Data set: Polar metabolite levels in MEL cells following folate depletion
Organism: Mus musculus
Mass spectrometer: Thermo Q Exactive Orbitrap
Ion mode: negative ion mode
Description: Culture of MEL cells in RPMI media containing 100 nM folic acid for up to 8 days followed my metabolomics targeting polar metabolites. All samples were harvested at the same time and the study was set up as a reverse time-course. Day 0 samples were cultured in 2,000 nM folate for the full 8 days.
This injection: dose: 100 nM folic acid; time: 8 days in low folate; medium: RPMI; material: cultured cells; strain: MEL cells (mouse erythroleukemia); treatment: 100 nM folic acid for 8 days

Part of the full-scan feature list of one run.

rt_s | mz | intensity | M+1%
558 | 123.902 | 7.1e5 | -
561 | 838.142 | 3.9e6 | 35
561 | 306.077 | 6.6e5 | -
563 | 175.016 | 2.4e7 | -
563 | 174.018 | 1.2e7 | -
563 | 175.014 | 9.9e6 | -
563 | 87.009 | 9.4e6 | -
563 | 112.988 | 2.3e6 | -
563 | 365.037 | 1.6e6 | -
565 | 374.043 | 2.4e6 | -
565 | 418.094 | 2.1e6 | -
565 | 389.014 | 1.7e6 | -
565 | 549.059 | 1.6e6 | -
565 | 86.001 | 1.5e6 | -
565 | 175.119 | 1.1e6 | -
567 | 115.004 | 7.2e7 | -
567 | 175.032 | 3.1e7 | -
567 | 175.087 | 1.1e7 | -
567 | 175.101 | 9.2e6 | -
570 | 175.017 | 4.2e7 | -
570 | 87.009 | 1.3e7 | -
570 | 174.949 | 1.0e7 | -
570 | 350.050 | 1.5e6 | -
572 | 175.033 | 3.9e7 | -
572 | 373.040 | 1.4e7 | -
572 | 174.963 | 1.2e7 | -
572 | 131.047 | 7.6e6 | -
572 | 116.007 | 3.5e6 | -
572 | 71.014 | 3.1e6 | -
572 | 351.081 | 3.0e6 | -
574 | 175.025 | 5.7e9 | 7
574 | 351.058 | 4.1e8 | 14
576 | 175.018 | 4.5e7 | 7
576 | 113.025 | 7.2e6 | -
576 | 127.004 | 5.8e6 | -
576 | 175.666 | 1.3e6 | -
576 | 91.745 | 8.8e5 | -
579 | 175.100 | 8.1e6 | -
579 | 354.066 | 1.8e6 | -
579 | 350.050 | 1.2e6 | -
